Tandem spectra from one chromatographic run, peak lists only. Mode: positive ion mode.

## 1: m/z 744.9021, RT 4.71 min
     Mass Rel. Int.
  104.053        10
  185.162        14
  246.089        18
  288.204        13
  333.120        15
  397.278        37
  462.186        10
  558.297        10
  564.313        26
  579.250        12
  582.399        10
  677.325        14
  677.372        11
  734.359        18
  734.854        19
  742.356        39
  742.560        48
  742.756        50
  742.862       100
  742.973        36
  743.157        46
  743.363        92

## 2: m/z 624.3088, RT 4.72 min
     Mass Rel. Int.
   86.097        12
  110.070         5
  132.101         9
  136.076         6
  185.165        18
  186.169         5
  187.144        18
  215.142        12
  229.155         7
  231.118         5
  243.166         5
  247.110       100
  248.113        10
  249.106         7
  263.104         7
  267.106         8
  295.170         6
  414.174         5
  526.272         5
  529.198         6
  622.034        12
  624.306         9

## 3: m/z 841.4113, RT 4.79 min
     Mass Rel. Int.
  120.081         6
  187.070         7
  202.082         5
  267.132         8
  276.117         9
  331.139         6
  347.155         7
  349.149        13
  381.172        13
  448.215        12
  494.268         6
  542.229         6
  584.321         5
  616.343         8
  703.854        10
  796.888        10
  797.396        17
  830.933         9
  831.425         6
  832.917         6
  839.444        24
  841.413       100

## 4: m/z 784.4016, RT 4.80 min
     Mass Rel. Int.
  201.090        10
  207.108        18
  229.116        10
  229.154        18
  235.108        22
  243.142        10
  276.119        14
  318.183        18
  347.154        10
  416.229        12
  448.221        19
  525.227        23
  552.277        13
  616.330        14
  624.829        18
  625.325        21
  625.826        14
  657.344        12
  698.862        11
  739.862        12
  782.506        17
  784.397       100

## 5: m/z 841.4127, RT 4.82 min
     Mass Rel. Int.
  120.081         5
  187.070         8
  202.086         6
  219.096         6
  276.115        14
  321.155         5
  331.140         6
  332.144         5
  347.155        16
  349.150        25
  448.224        17
  562.262         5
  616.337         6
  617.338         5
  703.852         8
  704.367         9
  745.387         7
  788.881         4
  796.887        16
  797.400        13
  832.912         9
  841.410       100

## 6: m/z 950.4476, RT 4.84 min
     Mass Rel. Int.
  186.134         5
  215.139         8
  229.151         6
  244.174         5
  251.125         5
  261.121         5
  345.140         5
  363.155         8
  434.186         7
  439.196         5
  457.693         5
  491.732         5
  843.866         5
  851.107         8
  854.723         5
  862.399         9
  862.903         7
  863.408         6
  898.418         6
  922.023         6
  947.888         5
  950.449       100

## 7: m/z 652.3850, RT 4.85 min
     Mass Rel. Int.
  150.058        23
  212.100        32
  215.135        24
  228.141        21
  229.153        64
  231.170        27
  243.115        25
  246.088        34
  279.169        33
  325.184        52
  359.172        89
  372.158        55
  428.245        39
  440.297        27
  442.267       100
  472.257        59
  473.261        28
  486.241        20
  509.264        27
  554.292        20
  571.321        72
  650.345        22

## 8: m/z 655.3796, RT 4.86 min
     Mass Rel. Int.
  201.122        13
  212.103        35
  229.154        13
  246.089        38
  325.183        28
  341.216        15
  359.173       100
  360.174        13
  440.285        19
  442.265        75
  443.270        22
  444.260        25
  458.243        22
  472.258        61
  473.261        13
  509.272        19
  543.329        16
  554.294        12
  571.326        76
  572.326        22
  622.354        20
  623.351        13

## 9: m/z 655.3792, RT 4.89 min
     Mass Rel. Int.
  212.105        48
  229.155        64
  230.158        17
  246.092        58
  325.186        32
  331.181        19
  345.164        20
  359.175       100
  374.160        16
  440.286        34
  442.264        87
  443.275        39
  444.261        17
  455.234        16
  458.241        36
  472.255        38
  509.267        35
  526.302        19
  543.329        20
  571.325        69
  572.332        22
  622.349        39

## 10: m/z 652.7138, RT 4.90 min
     Mass Rel. Int.
   86.094        18
  120.082        31
  185.165        18
  200.141        12
  201.122        19
  212.104        13
  215.131        17
  227.175        17
  229.153       100
  230.157        17
  243.111        18
  279.172        17
  359.176        25
  372.157        53
  373.162        14
  374.167        13
  408.206        12
  442.263        22
  472.253        23
  473.261        13
  571.327        24
  650.311        15

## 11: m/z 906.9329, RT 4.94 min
     Mass Rel. Int.
  221.084         5
  246.090         6
  276.122         6
  347.157        13
  380.236         5
  406.143         5
  579.254         7
  677.329         5
  750.370         5
  816.440         5
  844.551         5
  861.780         5
  862.414         7
  862.890        10
  896.802         5
  899.412         6
  903.104         6
  903.438         5
  904.420         5
  904.464        13
  904.949        19
  906.930       100

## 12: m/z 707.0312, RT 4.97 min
     Mass Rel. Int.
   86.098        14
  120.083        15
  166.087        13
  173.125        14
  184.073        22
  215.138        17
  229.154       100
  230.154        12
  233.163        11
  246.089        22
  247.108        13
  300.189        18
  302.148        11
  325.185        11
  345.156        24
  346.165        17
  374.216        10
  580.790        10
  637.888        10
  679.643        11
  703.719        10
  705.368        12

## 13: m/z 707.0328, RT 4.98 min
     Mass Rel. Int.
   86.098        10
  101.069         9
  159.091        19
  184.071        19
  201.123        17
  213.157        11
  229.154       100
  230.162        10
  243.130        21
  244.142        13
  246.089        27
  263.137        12
  274.160        10
  279.166        13
  300.189        18
  337.152        12
  345.163        30
  360.190        10
  597.346        10
  613.337         9
  689.305         9
  703.572        13

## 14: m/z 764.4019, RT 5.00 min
     Mass Rel. Int.
   86.100         9
  120.081         8
  129.104         9
  136.078        10
  184.072        24
  201.085        10
  201.121         9
  219.095         9
  229.154        30
  373.150        43
  374.154        15
  415.217         8
  458.235        40
  459.232         8
  460.245        11
  486.233       100
  487.238        19
  599.319        48
  600.318        24
  761.369         8
  761.987         8
  762.593        10

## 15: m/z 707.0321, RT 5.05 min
     Mass Rel. Int.
  202.082         7
  218.099         6
  229.154       100
  230.158        14
  246.088        19
  300.195         5
  345.162        13
  373.185         6
  660.361         4
  703.370         5
  704.039         5

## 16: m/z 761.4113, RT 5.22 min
     Mass Rel. Int.
  136.077        24
  159.094        19
  184.071       100
  185.076        11
  186.078        13
  219.150        11
  274.092        18
  295.168        14
  300.164        12
  339.174        11
  373.189        11
  663.361        12
  690.124        11
  703.186        12
  713.014        13
  720.053        15
  729.428        11
  754.615        12
  757.822        11
  758.570        29
  759.584        18
  761.401        13

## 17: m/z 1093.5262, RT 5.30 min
     Mass Rel. Int.
  132.098        10
  347.159         8
  598.843         8
  614.287         8
  777.603         9
  800.392         7
  852.381         7
  858.343         7
  872.112        12
  882.869         8
  896.927         7
  903.730         7
  932.449         7
  963.319         8
  985.459         7
 1050.478         9
 1063.289        10
 1065.562         8
 1085.809         9
 1088.927        10
 1091.319         7
 1093.521       100

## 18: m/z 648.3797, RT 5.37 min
     Mass Rel. Int.
  129.065        11
  136.075        15
  215.143        10
  229.156       100
  230.163        13
  257.169        17
  315.163        15
  315.677        11
  342.236        10
  357.175        12
  415.193        14
  429.258        11
  485.268        15
  512.790        11
  555.539        10
  578.603        11
  584.339        10
  598.360        11
  607.320        13
  625.123        10
  626.326        11
  645.351        12

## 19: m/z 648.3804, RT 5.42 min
     Mass Rel. Int.
  120.082         7
  136.075         8
  229.154       100
  230.157        29
  287.169        11
  312.191        12
  316.174        10
  342.247         9
  354.172         7
  357.178         9
  361.678         7
  400.248         7
  454.241         6
  470.256        17
  485.269        13
  570.355         6
  586.529         7
  598.347        10
  599.364        14
  640.366        10
  642.952         7
  648.388         6

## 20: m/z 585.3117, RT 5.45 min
     Mass Rel. Int.
  112.090        24
  120.080        55
  136.076        59
  175.122        36
  182.090        30
  213.088        21
  235.109        18
  363.220       100
  363.890        31
  389.265        18
  417.258        27
  418.277        19
  420.765        21
  452.294        22
  488.944        20
  489.269        23
  535.814        21
  540.325        19
  544.347        19
  557.349        19
  575.601        23
  575.829        28

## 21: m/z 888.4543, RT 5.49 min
     Mass Rel. Int.
  201.119        20
  216.097        20
  295.164        30
  382.192        25
  627.534        51
  628.544        26
  629.550        21
  665.382        36
  670.873        17
  686.869        21
  687.374        22
  721.867        27
  730.376        20
  777.352        25
  777.918        67
  778.418        70
  781.398        19
  786.933        18
  787.432        24
  793.452        23
  877.445        30
  888.456       100

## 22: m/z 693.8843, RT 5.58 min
     Mass Rel. Int.
  159.087        15
  159.108        20
  165.058        19
  184.074        15
  215.146        15
  219.109        20
  258.144        20
  288.147        13
  316.177        15
  325.187        13
  330.325        13
  466.274        18
  466.771        25
  476.257        15
  552.090        15
  607.068        18
  613.534        13
  624.356        18
  629.349        18
  655.709        13
  663.330        13
  693.881       100

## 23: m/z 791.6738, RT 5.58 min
     Mass Rel. Int.
  184.073        17
  185.075         5
  199.174         5
  265.254         4
  443.745         4
  603.534        16
  604.522         5
  605.546       100
  606.555        35
  607.552        14
  663.595         5
  761.423         4
  788.608         5
  789.619         6
  789.754         5
  791.677         8

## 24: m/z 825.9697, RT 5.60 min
     Mass Rel. Int.
  143.117        13
  159.096        10
  166.083        12
  234.125        18
  306.149        26
  390.175        11
  434.243        77
  547.325        32
  548.330        17
  647.402        16
  673.386        26
  673.900        13
  700.881        13
  733.162        18
  738.913        23
  739.913        10
  746.922        10
  759.494        11
  779.379        12
  785.434        13
  814.417        16
  825.973       100

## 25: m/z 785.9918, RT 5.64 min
     Mass Rel. Int.
  120.084        10
  171.117         7
  184.073       100
  185.075        13
  189.130         7
  207.995         6
  237.125         6
  293.185         7
  339.287         6
  603.531        43
  605.547        53
  612.218         6
  641.589         6
  642.578         7
  668.415         6
  694.040         8
  713.869         7
  721.886         7
  728.466         9
  729.068         6
  782.576        10
  786.000        20

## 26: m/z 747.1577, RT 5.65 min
     Mass Rel. Int.
  136.075        12
  182.082        14
  184.073       100
  186.083         9
  265.112         6
  283.128        18
  284.143         6
  361.277         7
  387.288         6
  471.224         5
  477.148         5
  560.680         5
  603.534        11
  605.545        39
  606.549        19
  611.256         5
  689.395         5
  732.895         5
  733.177         7
  739.915        13
  744.589        28
  745.597         9

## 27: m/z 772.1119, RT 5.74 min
     Mass Rel. Int.
  136.075         8
  143.116         7
  166.082         6
  171.114         9
  184.072       100
  185.162         8
  231.059         8
  246.146         7
  247.154         6
  341.147         8
  442.267         6
  581.314        10
  586.949         7
  627.354         6
  637.333         9
  686.425         9
  694.381        10
  759.127         6
  761.915         8
  769.441         6
  769.678         7
  770.609        32

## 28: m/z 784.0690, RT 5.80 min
     Mass Rel. Int.
  120.066         9
  120.079         7
  136.076         8
  160.119         5
  174.131         5
  184.073       100
  199.182         5
  230.155         6
  253.126         6
  485.226         6
  486.278         6
  530.224         5
  534.192         5
  603.555         7
  676.175         5
  706.329         5
  723.492         6
  733.433         6
  740.676         6
  746.005         5
  778.870         6
  780.100         6

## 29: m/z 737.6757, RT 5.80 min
     Mass Rel. Int.
  184.074       100
  244.154         8
  277.208         7
  293.129         8
  342.208         8
  361.279         8
  363.281         7
  383.671         7
  437.736         7
  512.245         9
  519.192         8
  556.227        23
  603.257         7
  608.844         9
  613.271        10
  659.315        17
  717.896         7
  730.895        11
  734.507        10
  734.563        36
  735.569        15
  735.755         7

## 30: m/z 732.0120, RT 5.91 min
     Mass Rel. Int.
  104.053         5
  120.086         5
  184.073       100
  269.119         6
  339.288        18
  340.292         4
  344.127         5
  392.294         5
  425.213         7
  482.716         5
  512.236         5
  589.538         8
  591.578         5
  659.309         9
  660.315         8

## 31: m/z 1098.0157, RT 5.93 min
     Mass Rel. Int.
  138.057         6
  253.119         9
  269.114        12
  286.246         8
  337.277         7
  339.124         7
  364.080         6
  659.308        15
  703.589         8
  778.342        10
  780.573         8
  783.554         7
  873.410        11
  874.447         7
  888.854         8
  964.430        11
  971.629         7
  995.534         8
 1000.511         7
 1089.004         7
 1092.891         6
 1098.027       100

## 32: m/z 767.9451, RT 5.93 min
     Mass Rel. Int.
  136.073        10
  184.073       100
  186.078         8
  187.144        20
  256.077         7
  272.166        20
  375.204        14
  403.207        17
  488.288        10
  493.189         7
  498.276        10
  506.312        12
  516.285        15
  599.867        10
  619.413         9
  625.523        13
  627.535         9
  629.554         8
  695.384        10
  741.198         9
  766.162        16
  767.941        52

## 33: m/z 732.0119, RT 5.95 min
     Mass Rel. Int.
  104.054         8
  184.073       100
  337.272         6
  339.285        12
  342.207         4
  392.292         6
  482.700         4
  493.745         5
  512.244         9
  604.267         5
  604.767         5
  605.265         6
  659.312        19
  660.308         6
  661.314         5

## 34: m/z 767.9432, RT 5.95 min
     Mass Rel. Int.
  104.051         9
  129.100        10
  184.072       100
  187.145        10
  215.137        12
  393.225        16
  498.283        10
  512.243        10
  516.292        15
  599.347         9
  625.517        10
  627.529        12
  629.541        17
  649.876        10
  650.390        12
  650.873        10
  700.985         9
  723.432         9
  723.916        12
  742.216         9
  766.405        16
  767.948        39

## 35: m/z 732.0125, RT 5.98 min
     Mass Rel. Int.
  184.073       100
  337.270         5
  339.290        14
  340.292        10
  392.293         5
  589.560         8
  591.564         4
  659.317         4
  660.319         4

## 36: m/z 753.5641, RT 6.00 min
     Mass Rel. Int.
  136.076        10
  184.076        10
  187.146        10
  229.115        14
  361.274       100
  362.275        25
  363.288        27
  364.256        20
  387.289        20
  389.303        24
  390.276        25
  390.301        20
  392.293        27
  484.287        10
  559.776        11
  609.519        16
  611.535        27
  612.544        20
  613.536        13
  714.418         9
  751.530        13
  753.560        14

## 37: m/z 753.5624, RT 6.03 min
     Mass Rel. Int.
  184.074        37
  203.177        20
  337.268        28
  361.275       100
  362.276        34
  363.292        16
  364.261        21
  387.287        11
  389.308        29
  390.274        30
  392.291        38
  393.296        10
  510.300        12
  611.539        29
  612.536        16
  613.560        16
  645.483        12
  727.234        11
  736.885        13
  741.164        11
  750.417        14
  750.539        12

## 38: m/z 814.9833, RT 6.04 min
     Mass Rel. Int.
  120.079         6
  151.147         4
  184.072       100
  185.078         6
  186.085         5
  198.084         5
  204.086         7
  207.997         6
  274.091        18
  292.103         4
  341.308         4
  366.151        10
  367.144         9
  495.373         4
  629.546         8
  630.606         7
  631.577         9
  772.707         5
  773.318         4
  780.586         5
  812.530        11
  812.622         7

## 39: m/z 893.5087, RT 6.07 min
     Mass Rel. Int.
   86.097        13
  229.155       100
  230.155        15
  231.161         7
  287.167         6
  425.226         7
  437.198        10
  460.287         7
  478.303        10
  585.330        18
  623.338         8
  623.367        10
  626.327         7
  629.542        15
  630.553        14
  722.430         6
  758.195         6
  771.402         6
  811.484         8
  836.141         6
  848.967        13
  868.515        12

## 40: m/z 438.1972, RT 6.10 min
     Mass Rel. Int.
   84.039         8
  110.072         6
  120.120         5
  123.078         6
  135.080         6
  141.013         5
  155.071         7
  157.020         5
  200.141         6
  215.107         5
  227.099         6
  246.966         5
  251.158         5
  259.088         7
  303.115        19
  304.119        10
  340.215         6
  358.074         5
  386.238         5
  394.342         6
  428.076         6
  438.195       100

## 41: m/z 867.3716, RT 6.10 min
     Mass Rel. Int.
  437.189        12
  453.167       100
  454.169        22
  455.166         7
  455.217         5
  605.547         4

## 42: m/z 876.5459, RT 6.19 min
     Mass Rel. Int.
  184.073        15
  264.269        33
  265.266        11
  266.285         7
  267.272         5
  282.277        68
  283.284        11
  300.292         8
  343.201         5
  437.191         9
  438.202         5
  444.329        46
  445.337         9
  462.340       100
  463.263         6
  463.350        21
  464.345         8
  513.288         4
  639.827         4
  771.449         7

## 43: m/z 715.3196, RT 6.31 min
     Mass Rel. Int.
  132.100         5
  136.078         6
  184.072       100
  185.078         6
  249.158         5
  253.101         6
  253.257         5
  280.263         7
  339.287         5
  378.268         6
  405.202         5
  573.541         5
  575.500         8
  577.515        19
  624.598         5
  638.585         5
  646.955         5
  703.914         5
  708.992         6
  711.776         5
  713.174         6
  715.315        48

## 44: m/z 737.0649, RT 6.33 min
     Mass Rel. Int.
  184.073       100
  185.079         6
  249.157         8
  277.154        10
  348.191         5
  403.192         5
  419.223         7
  516.272         5
  518.300         4
  725.892         5
  734.568        23

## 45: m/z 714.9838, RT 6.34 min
     Mass Rel. Int.
  136.077        13
  174.094         5
  184.074       100
  201.084         6
  215.148         6
  243.029         6
  280.262         5
  298.272        10
  327.129         5
  337.267         7
  339.286         7
  378.274         6
  406.195         5
  495.408         5
  528.673         6
  539.828         6
  575.503         5
  577.522        32
  578.803         7
  588.345         7
  610.832         5
  660.320         5

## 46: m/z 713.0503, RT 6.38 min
     Mass Rel. Int.
  136.076       100
  184.076        54
  242.147        40
  243.134        40
  249.160        73
  277.154        61
  302.134        38
  303.163        45
  315.128        38
  332.154        52
  337.270        95
  339.287        61
  396.334        56
  419.226        48
  437.205        82
  462.254        43
  560.308        61
  560.813        39
  570.823        38
  631.368        43
  687.360        54
  708.358        52

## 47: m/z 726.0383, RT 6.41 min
     Mass Rel. Int.
  184.074         8
  249.161         6
  269.228         6
  279.271         7
  337.272        40
  338.275         7
  339.283        23
  361.271       100
  362.278        25
  363.288        10
  364.261        34
  365.265         9
  390.277         9
  392.287         5
  460.295         5
  486.291         5
  583.506        10
  584.507         4
  585.519        12
  587.541         8
  722.599         9
  724.516        14

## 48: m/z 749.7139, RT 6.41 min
     Mass Rel. Int.
  184.073       100
  185.079        10
  186.074         6
  337.274         7
  361.272        59
  362.281        10
  364.263         9
  387.290        11
  389.303        14
  390.272         8
  392.293         9
  605.551        56
  606.552        26
  607.554         6
  609.529         8
  610.531         7
  611.541         9
  746.510         6
  746.605        45
  747.607        29

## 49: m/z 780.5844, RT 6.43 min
     Mass Rel. Int.
   86.095         6
  146.982        14
  159.092         4
  184.073       100
  184.104         8
  185.075         7
  264.270         4
  337.274         7
  361.270        13
  362.269         5
  363.290         6
  389.306        13
  577.525         4
  599.489         7
  639.581         4
  641.579         5
  642.592         5
  723.484         5

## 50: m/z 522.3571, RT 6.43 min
     Mass Rel. Int.
  109.108         5
  124.933         5
  125.000         6
  126.001         4
  129.065         4
  167.982         6
  173.031         5
  184.073       100
  187.090         5
  189.101         4
  203.182         5
  227.113         8
  240.100         5
  267.165         4
  316.132        10
  337.276        13
  338.270         7
  339.286        22
  361.285         5
  383.274         4
  459.228         6
  481.227        10

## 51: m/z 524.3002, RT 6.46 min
     Mass Rel. Int.
  119.087         4
  125.000         6
  137.131         4
  164.009         6
  184.072       100
  185.078        23
  186.075         7
  337.271        16
  338.271         5
  339.288        24
  340.294         7
  361.268         5
  383.252         6
  385.278        16
  386.276         8
  473.274         4
  481.231        17
  521.335         4
  522.248         6
  522.351         8

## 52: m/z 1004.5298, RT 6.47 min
     Mass Rel. Int.
  104.058        11
  136.075         9
  137.079        13
  283.125        37
  284.125        10
  343.195        10
  361.274        43
  414.166        29
  478.296        11
  480.319         9
  500.272        15
  502.291       100
  503.295        24
  504.310        11
  514.243         8
  524.273        28
  525.280         9
  630.633         7
  866.802        16
  910.150         9
  965.160         9
 1004.522         8

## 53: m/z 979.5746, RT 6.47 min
     Mass Rel. Int.
  120.085         5
  337.276        43
  338.278         8
  339.284         5
  361.272       100
  361.335         4
  362.274        15
  366.138         5
  478.291        33
  479.309         5
  498.302         4
  500.271         7
  501.274         4
  502.293        38
  503.297         5
  504.297        10
  520.335         5
  542.358         6
  559.636         4
  627.511         4
  632.624         4
  835.152         4

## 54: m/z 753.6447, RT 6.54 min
     Mass Rel. Int.
  136.075        31
  184.074        38
  187.141         8
  283.126        25
  337.276         9
  343.194         8
  361.273       100
  362.275        37
  363.287        25
  387.291        14
  389.304        29
  390.275        17
  392.289        47
  393.292        12
  609.527         8
  610.524        10
  611.534        28
  612.540        18
  613.552         9
  614.547        11
  750.544        11
  751.545         7

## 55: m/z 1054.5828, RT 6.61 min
     Mass Rel. Int.
  217.114        11
  358.170       100
  359.169        23
  423.254         7
  471.252         6
  520.340        12
  548.308         8
  585.339         7
  672.339         7
  677.880         7
  731.310         7
  740.551        13
  752.569         7
  782.559         8
  794.606         7
  806.559         7
  834.934         7
  883.462         7
  890.568         8
 1014.171         6
 1052.704         7
 1054.573        16

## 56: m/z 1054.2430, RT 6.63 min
     Mass Rel. Int.
  217.119         7
  262.119         5
  358.170       100
  358.298         6
  359.174        17
  398.057         5
  454.284        10
  455.297         7
  456.269         5
  471.263        18
  472.256         8
  480.311         6
  528.318         9
  566.545         5
  717.352         6
  793.589         6
  813.682         5
  965.972         6
  981.066         5
 1016.555         5
 1045.005         5
 1052.679         5

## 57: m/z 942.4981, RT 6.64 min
     Mass Rel. Int.
  168.065        10
  204.085        10
  274.094        26
  292.099        10
  293.111        11
  317.208        10
  366.137       100
  367.139        24
  520.508        21
  521.513        17
  522.509        11
  602.583        22
  604.596        10
  622.624        11
  628.554        10
  657.232        38
  704.386        13
  768.618        11
  819.455        13
  844.611        22
  845.497        11
  928.699        13

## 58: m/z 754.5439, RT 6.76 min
     Mass Rel. Int.
   86.097         6
  147.113         5
  184.073       100
  260.196        11
  268.226        10
  361.271        14
  363.284         4
  382.268        33
  383.275         8
  389.305         5
  467.358         8
  495.355        16
  496.354         5
  754.542        69

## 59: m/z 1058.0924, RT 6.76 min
     Mass Rel. Int.
  318.205        10
  358.171       100
  359.175        23
  454.292         9
  471.261        12
  744.490        19
  746.506         7
  760.572         9
  815.528         9
  889.988        10
  955.536        20
  956.045        14
  956.536        25
  957.040         6
  974.437         9
  999.547         8
 1000.066         8
 1041.698        11
 1054.224        14
 1054.913         9
 1055.247         8
 1058.105        17

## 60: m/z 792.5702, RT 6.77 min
     Mass Rel. Int.
  184.073        80
  185.075         4
  265.256         5
  339.287         4
  341.303         5
  603.537         4
  605.548       100
  606.552        49
  607.556        10

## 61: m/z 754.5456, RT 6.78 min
     Mass Rel. Int.
  184.072       100
  260.197         5
  268.225         5
  339.285         5
  361.274        21
  362.277         6
  382.267        23
  389.305         7
  392.289         6
  495.351         6
  754.540        56

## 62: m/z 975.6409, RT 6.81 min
     Mass Rel. Int.
  184.073         4
  264.268         6
  496.338       100
  497.340        26
  630.616        12
  631.619         7

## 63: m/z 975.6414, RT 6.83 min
     Mass Rel. Int.
  264.267        17
  265.271         6
  496.337       100
  497.342        31
  612.610         5
  613.609         6
  630.617        38
  631.616        17
  632.626         6
  954.723         9
  955.732         6

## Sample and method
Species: Homo sapiens
MS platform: maXis
Study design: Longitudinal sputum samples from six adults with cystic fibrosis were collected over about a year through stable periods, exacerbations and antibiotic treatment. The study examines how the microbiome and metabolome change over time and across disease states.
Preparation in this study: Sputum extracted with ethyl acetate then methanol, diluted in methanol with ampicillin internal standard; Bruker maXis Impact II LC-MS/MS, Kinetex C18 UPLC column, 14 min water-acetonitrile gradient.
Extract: ethyl acetate and methanol
Clinical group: cystic fibrosis
Material: sputum
Method: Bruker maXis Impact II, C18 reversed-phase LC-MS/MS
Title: Longitudinal CF Sputum Samples
Accession: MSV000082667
